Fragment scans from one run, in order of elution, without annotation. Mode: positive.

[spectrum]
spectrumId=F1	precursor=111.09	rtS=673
# Mass  Abundance
111.0919  999
97.0099  269
88.0047  267
94.0656  38
106.0152  26
96.0685  17
84.0813  12

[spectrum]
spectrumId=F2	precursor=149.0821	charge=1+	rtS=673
# Mass  Abundance
149.0824  999
108.0685  868
122.0715  409
108.0569  168
140.0821  162
107.0607  131
81.0453  91
121.0285  70
109.0642  36
85.0403  35

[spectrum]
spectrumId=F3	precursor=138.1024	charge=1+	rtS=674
# Mass  Abundance
138.1024  999
97.0764  274
121.0762  243
95.0608  87
80.0500  57
83.0609  55
111.0921  50
96.0562  44
97.0403  42
82.0657  40

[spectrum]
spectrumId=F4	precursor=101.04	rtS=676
# Mass  Abundance
84.0813  999
84.0686  185
86.0843  112
83.0246  41

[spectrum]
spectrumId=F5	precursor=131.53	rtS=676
# Mass  Abundance
88.0047  999
97.0099  708
115.9643  313
116.9722  75
106.0151  46

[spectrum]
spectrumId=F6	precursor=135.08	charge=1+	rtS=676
# Mass  Abundance
94.0529  999
93.0451  958
135.0790  919
84.0323  85

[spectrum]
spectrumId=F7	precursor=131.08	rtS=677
# Mass  Abundance
88.0047  999
97.0099  730
115.9642  274
116.9720  71
106.0151  48
85.0765  42

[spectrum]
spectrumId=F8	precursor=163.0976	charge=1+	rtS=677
# Mass  Abundance
163.0976  999
123.0792  760
122.0714  708
82.0530  565
81.0453  466
136.0868  308
95.0607  109
140.0817  108
146.0712  61
121.0760  49

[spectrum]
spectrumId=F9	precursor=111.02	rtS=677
# Mass  Abundance
88.0047  999
97.0099  893
94.0655  131
106.0151  68
96.0685  52
84.0812  40

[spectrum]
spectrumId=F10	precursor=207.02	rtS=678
# Mass  Abundance
115.9643  999
184.0014  347
133.9745  303
137.0820  208
179.0926  199
165.9908  142
161.0819  112
192.1460  60
165.0768  56
157.0054  46

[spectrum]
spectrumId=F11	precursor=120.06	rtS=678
# Mass  Abundance
93.0451  999
79.0296  734

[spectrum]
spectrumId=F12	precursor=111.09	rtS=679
# Mass  Abundance
111.0919  999
88.0047  292
97.0099  278
94.0655  39
106.0151  25
96.0686  19

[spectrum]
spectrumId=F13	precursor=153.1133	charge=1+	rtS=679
# Mass  Abundance
112.0871  999
153.1131  497
136.0868  334
111.0919  194
95.0607  156
110.0715  84
85.0765  72
111.0799  63
109.0762  41
89.0022  40

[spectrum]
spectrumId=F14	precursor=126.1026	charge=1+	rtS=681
# Mass  Abundance
126.1026  999
109.0763  449
85.0765  357
86.0843  242
82.0657  95
84.0812  82
99.0919  57
84.0561  53
83.0609  50
97.0766  22

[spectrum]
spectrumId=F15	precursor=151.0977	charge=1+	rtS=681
# Mass  Abundance
151.0977  999
111.0794  775
110.0715  488
124.0870  143
134.0714  100
109.0763  70
83.0609  57
84.0561  44

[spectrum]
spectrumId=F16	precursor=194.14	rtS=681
# Mass  Abundance
194.1397  999
177.1131  796
136.0869  619
112.0871  515
153.1133  416
111.0919  325
110.0717  222
85.0766  189
151.0972  180
150.1024  123

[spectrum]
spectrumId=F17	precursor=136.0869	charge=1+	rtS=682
# Mass  Abundance
136.0870  999
95.0609  419
109.0763  303
96.0686  237
119.0604  62
93.0450  44
83.0610  38
94.0478  37
107.0607  34
82.0658  21

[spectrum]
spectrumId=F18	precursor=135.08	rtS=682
# Mass  Abundance
94.0529  999
93.0451  987
135.0790  966
84.0323  101

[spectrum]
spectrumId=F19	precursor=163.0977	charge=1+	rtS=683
# Mass  Abundance
163.0976  999
123.0792  736
122.0714  607
82.0531  572
81.0452  450
136.0868  254
140.0817  126
95.0608  86
146.0711  75
98.0716  36

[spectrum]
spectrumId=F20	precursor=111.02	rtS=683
# Mass  Abundance
88.0047  999
97.0099  942
106.0151  87
94.0655  83
96.0688  40

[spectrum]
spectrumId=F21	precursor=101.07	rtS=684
# Mass  Abundance
101.0713  999
84.0813  925
84.0687  161
86.0844  106
84.0446  41

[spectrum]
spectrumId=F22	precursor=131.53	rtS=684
# Mass  Abundance
88.0047  999
97.0099  672
115.9642  302
116.9722  71
106.0151  41

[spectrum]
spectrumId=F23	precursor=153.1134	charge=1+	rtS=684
# Mass  Abundance
112.0871  999
153.1132  472
136.0868  310
111.0919  183
95.0608  139
111.0797  106
110.0716  100
85.0766  70
112.0358  61
89.0024  56

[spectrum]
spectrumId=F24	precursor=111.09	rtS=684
# Mass  Abundance
111.0919  999
88.0047  295
97.0099  256
94.0654  51
106.0150  32
96.0684  20
84.0812  14

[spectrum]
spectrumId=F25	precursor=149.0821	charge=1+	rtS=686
# Mass  Abundance
108.0684  999
149.0821  793
122.0714  385
107.0604  133
140.0816  93
85.0401  86
81.0454  69
121.0290  43

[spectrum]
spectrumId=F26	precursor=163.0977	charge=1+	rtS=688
# Mass  Abundance
163.0977  999
123.0792  717
122.0714  693
82.0531  525
81.0453  441
136.0869  257
140.0818  116
95.0608  97
146.0711  58
121.0760  46

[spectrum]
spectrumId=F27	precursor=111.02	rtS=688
# Mass  Abundance
88.0047  999
97.0099  950
94.0655  149
106.0150  63
96.0685  63

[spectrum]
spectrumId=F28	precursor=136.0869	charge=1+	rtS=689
# Mass  Abundance
136.0870  999
95.0609  400
109.0763  298
96.0686  214
119.0604  66
83.0609  41
94.0478  36
93.0453  33
82.0656  32
107.0607  27

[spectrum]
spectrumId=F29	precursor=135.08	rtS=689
# Mass  Abundance
94.0530  999
135.0790  975
93.0451  945
84.0323  94

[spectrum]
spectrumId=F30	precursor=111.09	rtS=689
# Mass  Abundance
111.0919  999
88.0047  433
97.0099  421
94.0655  49
106.0150  39

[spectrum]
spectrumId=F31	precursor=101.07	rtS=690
# Mass  Abundance
101.0713  999
84.0813  921
84.0687  174
86.0845  98
83.0245  42

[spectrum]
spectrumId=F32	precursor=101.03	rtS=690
# Mass  Abundance
84.0813  999
84.0687  182
86.0843  113

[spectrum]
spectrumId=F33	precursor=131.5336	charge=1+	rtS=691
# Mass  Abundance
88.0047  999
97.0099  645
115.9643  282
116.9723  68
106.0151  46

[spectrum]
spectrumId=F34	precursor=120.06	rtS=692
# Mass  Abundance
93.0452  999
79.0297  666
80.0374  86

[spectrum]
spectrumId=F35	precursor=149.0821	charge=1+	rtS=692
# Mass  Abundance
149.0822  999
108.0685  919
122.0714  479
108.0569  189
140.0819  143
107.0606  136
81.0453  90
85.0400  84
121.0284  51
95.0608  41

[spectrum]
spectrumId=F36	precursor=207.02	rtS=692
# Mass  Abundance
115.9643  999
133.9746  306
184.0013  301
165.9907  167
179.0926  135
137.0818  132
161.0819  81
156.9905  53

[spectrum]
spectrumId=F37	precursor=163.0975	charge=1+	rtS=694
# Mass  Abundance
163.0977  999
123.0792  681
122.0714  649
82.0531  523
81.0453  393
136.0868  242
95.0608  99
140.0817  97
146.0710  63
121.0762  54

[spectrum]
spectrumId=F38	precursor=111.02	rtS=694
# Mass  Abundance
88.0047  999
97.0099  937
106.0152  94
94.0656  89

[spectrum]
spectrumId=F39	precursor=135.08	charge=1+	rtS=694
# Mass  Abundance
94.0530  999
93.0452  971
135.0791  970
84.0323  96

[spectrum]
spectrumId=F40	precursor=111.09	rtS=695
# Mass  Abundance
111.0919  999
88.0047  318
97.0099  313
94.0655  42
106.0152  27
96.0687  14
96.0560  13

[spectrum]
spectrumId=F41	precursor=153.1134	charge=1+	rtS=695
# Mass  Abundance
112.0871  999
153.1132  474
136.0868  325
111.0918  206
95.0607  165
111.0797  94
110.0716  85
85.0765  68
89.0024  67
98.0076  44

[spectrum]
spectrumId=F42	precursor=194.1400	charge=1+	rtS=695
# Mass  Abundance
194.1400  999
177.1131  836
136.0870  609
112.0872  569
153.1132  444
111.0919  352
151.0975  246
110.0716  216
85.0765  201
152.1176  171

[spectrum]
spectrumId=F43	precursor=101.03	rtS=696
# Mass  Abundance
84.0813  999
84.0688  151
86.0844  112

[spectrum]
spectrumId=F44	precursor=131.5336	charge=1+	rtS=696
# Mass  Abundance
88.0047  999
97.0099  636
115.9642  289
116.9721  73

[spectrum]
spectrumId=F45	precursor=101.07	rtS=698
# Mass  Abundance
101.0713  999
84.0813  898
84.0687  195
86.0843  125
83.0244  43
83.0608  38

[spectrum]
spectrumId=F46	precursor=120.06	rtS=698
# Mass  Abundance
93.0451  999
79.0296  676
80.0375  54

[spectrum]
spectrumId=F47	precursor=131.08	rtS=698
# Mass  Abundance
88.0047  999
97.0099  701
115.9642  300
116.9721  69
106.0151  47
85.0765  45

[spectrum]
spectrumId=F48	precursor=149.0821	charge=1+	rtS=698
# Mass  Abundance
108.0685  999
149.0822  981
122.0714  446
107.0607  149
108.0571  136
140.0819  117
85.0401  68
81.0452  67
95.0609  48

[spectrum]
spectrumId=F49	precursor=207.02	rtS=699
# Mass  Abundance
115.9643  999
133.9747  314
184.0015  306
165.9908  180
137.0820  130
179.0926  108
161.0815  67
156.9912  61
116.9722  47
157.0062  45

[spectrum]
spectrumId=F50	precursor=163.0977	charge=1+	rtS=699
# Mass  Abundance
163.0976  999
123.0792  694
122.0714  684
82.0531  490
81.0453  472
136.0869  281
140.0818  119
95.0608  101
146.0713  80
121.0762  49

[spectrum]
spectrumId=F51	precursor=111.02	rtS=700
# Mass  Abundance
88.0047  999
97.0099  994
106.0152  109
94.0656  95

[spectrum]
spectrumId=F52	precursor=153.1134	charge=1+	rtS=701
# Mass  Abundance
112.0872  999
153.1133  427
136.0869  344
111.0918  214
95.0608  157
110.0715  92
111.0799  74
89.0024  73
112.0361  60
98.0077  54

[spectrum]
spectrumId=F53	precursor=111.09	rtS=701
# Mass  Abundance
111.0919  999
88.0047  524
97.0099  502
106.0152  61
94.0656  49

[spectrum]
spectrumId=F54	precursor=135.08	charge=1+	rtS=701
# Mass  Abundance
93.0452  999
94.0530  991
135.0791  953
84.0323  88
95.0610  46

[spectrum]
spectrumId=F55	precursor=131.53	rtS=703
# Mass  Abundance
88.0047  999
97.0099  662
115.9642  288
116.9721  75
106.0150  40

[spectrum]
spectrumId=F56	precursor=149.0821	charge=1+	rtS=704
# Mass  Abundance
149.0822  999
108.0685  672
122.0714  439
140.0817  146
108.0569  138
107.0606  122
81.0452  71
85.0399  55
109.0637  45
95.0607  44

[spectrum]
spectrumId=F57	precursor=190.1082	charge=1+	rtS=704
# Mass  Abundance
149.0820  999
190.1082  557
150.0898  164
167.0065  128
173.0819  121
108.0560  119
163.0976  109
148.0865  90
122.0714  83
80.0500  83

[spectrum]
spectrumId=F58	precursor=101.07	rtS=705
# Mass  Abundance
84.0813  999
101.0713  926
84.0687  158
86.0844  104

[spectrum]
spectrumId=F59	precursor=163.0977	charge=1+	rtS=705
# Mass  Abundance
163.0975  999
122.0714  663
123.0792  594
82.0530  413
81.0453  377
136.0869  229
95.0607  90
146.0710  81
140.0814  63
121.0756  27

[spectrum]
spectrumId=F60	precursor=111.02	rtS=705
# Mass  Abundance
88.0047  999
97.0099  995
94.0655  83
106.0151  81

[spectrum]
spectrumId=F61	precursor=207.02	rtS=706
# Mass  Abundance
115.9642  999
184.0014  356
133.9745  352
165.9907  185
137.0821  111
179.0926  102
161.0817  66
156.9905  65
157.0056  51

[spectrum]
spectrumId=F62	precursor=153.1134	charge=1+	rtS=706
# Mass  Abundance
112.0871  999
153.1131  444
136.0868  318
111.0919  209
95.0607  172
110.0715  89
85.0766  66
89.0024  62
111.0800  55
98.0075  52

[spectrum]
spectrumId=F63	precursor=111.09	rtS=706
# Mass  Abundance
111.0919  999
88.0047  485
97.0099  456
106.0151  45
94.0656  44

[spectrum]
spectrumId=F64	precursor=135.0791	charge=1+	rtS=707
# Mass  Abundance
94.0530  999
93.0452  995
135.0790  915
84.0323  67
95.0606  41

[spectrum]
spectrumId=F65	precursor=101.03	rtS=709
# Mass  Abundance
84.0813  999
84.0687  146
86.0843  101

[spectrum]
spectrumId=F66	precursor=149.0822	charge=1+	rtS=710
# Mass  Abundance
149.0823  999
108.0685  996
122.0715  437
108.0571  173
140.0821  139
107.0606  107
81.0453  104
121.0285  65
85.0402  57

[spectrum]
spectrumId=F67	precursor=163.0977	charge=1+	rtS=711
# Mass  Abundance
163.0976  999
123.0793  599
122.0715  560
82.0531  432
81.0453  357
136.0869  229
140.0813  93
95.0609  82
146.0709  59
121.0759  50

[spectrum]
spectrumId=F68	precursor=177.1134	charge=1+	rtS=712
# Mass  Abundance
177.1129  999
153.9372  416
149.0235  150
135.9258  109
153.9799  92
148.0876  75
171.1300  68
132.1086  63
133.0851  60
97.0752  59

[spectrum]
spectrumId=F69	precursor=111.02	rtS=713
# Mass  Abundance
88.0047  999
97.0099  744
106.0151  58

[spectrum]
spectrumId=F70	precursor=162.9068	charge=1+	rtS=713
# Mass  Abundance
139.9821  999
112.9671  435
162.9061  239
130.9773  194

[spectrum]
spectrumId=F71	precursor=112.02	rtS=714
# Mass  Abundance
89.0024  999
98.0076  800
88.0047  64
107.0128  56
97.0100  52

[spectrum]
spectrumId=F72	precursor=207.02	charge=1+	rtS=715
# Mass  Abundance
115.9643  999
133.9746  323
184.0014  297
165.9908  163
156.9906  55

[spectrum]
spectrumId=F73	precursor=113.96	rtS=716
# Mass  Abundance
91.0010  999
100.0062  968
90.9481  466
113.9640  202
99.0063  91
90.0011  80
109.0114  73
108.9584  59

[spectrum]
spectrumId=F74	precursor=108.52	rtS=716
# Mass  Abundance
86.0069  999
85.0073  178
95.0120  165
97.0098  78
88.0047  70
94.0125  47
77.0015  45

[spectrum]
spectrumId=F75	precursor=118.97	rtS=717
# Mass  Abundance
85.0073  999
118.9678  390
94.0125  175
77.9339  135
89.0022  91
91.0547  88

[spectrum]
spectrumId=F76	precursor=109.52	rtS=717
# Mass  Abundance
87.0045  999
96.0097  155
86.0069  54
77.9991  44

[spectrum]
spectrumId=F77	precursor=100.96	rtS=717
# Mass  Abundance
89.0024  999
98.0076  988
99.0062  90
90.0012  69
76.9336  46

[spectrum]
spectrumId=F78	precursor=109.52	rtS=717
# Mass  Abundance
87.0045  999
96.0097  155
86.0069  57
77.9993  42

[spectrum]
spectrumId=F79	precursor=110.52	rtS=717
# Mass  Abundance
88.0047  999
97.0099  821
87.0045  644
96.0097  92
106.0150  68

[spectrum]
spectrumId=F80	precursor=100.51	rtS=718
# Mass  Abundance
89.0024  999
98.0076  899
76.9335  58

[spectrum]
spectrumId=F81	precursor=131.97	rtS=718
# Mass  Abundance
88.0047  999
97.0099  612
115.9642  349
89.0023  209
98.0075  134
116.9723  76
117.9596  67
100.0145  61

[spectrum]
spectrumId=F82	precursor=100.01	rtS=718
# Mass  Abundance
88.0047  999
97.0099  879
89.0024  375
98.0076  344

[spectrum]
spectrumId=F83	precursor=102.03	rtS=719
# Mass  Abundance
79.0184  999
88.0236  654
90.0011  140
99.0064  88
91.0010  51

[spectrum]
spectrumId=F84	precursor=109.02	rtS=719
# Mass  Abundance
86.0069  999
95.0120  168
84.0034  63

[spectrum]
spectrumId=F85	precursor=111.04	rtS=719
# Mass  Abundance
88.0047  999
97.0099  844
106.0151  79

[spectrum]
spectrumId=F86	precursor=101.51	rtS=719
# Mass  Abundance
79.0184  999
90.0012  675
88.0236  608
99.0063  442
89.0024  71
98.0078  43

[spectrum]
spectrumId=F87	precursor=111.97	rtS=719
# Mass  Abundance
89.0024  999
98.0076  928
107.0128  84
88.0047  80
97.0099  72

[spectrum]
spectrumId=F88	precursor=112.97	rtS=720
# Mass  Abundance
90.0012  999
99.0064  980
98.0077  197
89.0025  185
108.0116  88
89.9512  55

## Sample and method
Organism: Homo sapiens
MS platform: Q Exactive
Study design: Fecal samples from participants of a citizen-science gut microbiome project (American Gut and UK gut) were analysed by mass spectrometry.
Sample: method: Q Exactive; material: feces
Data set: AMG SeedGrant
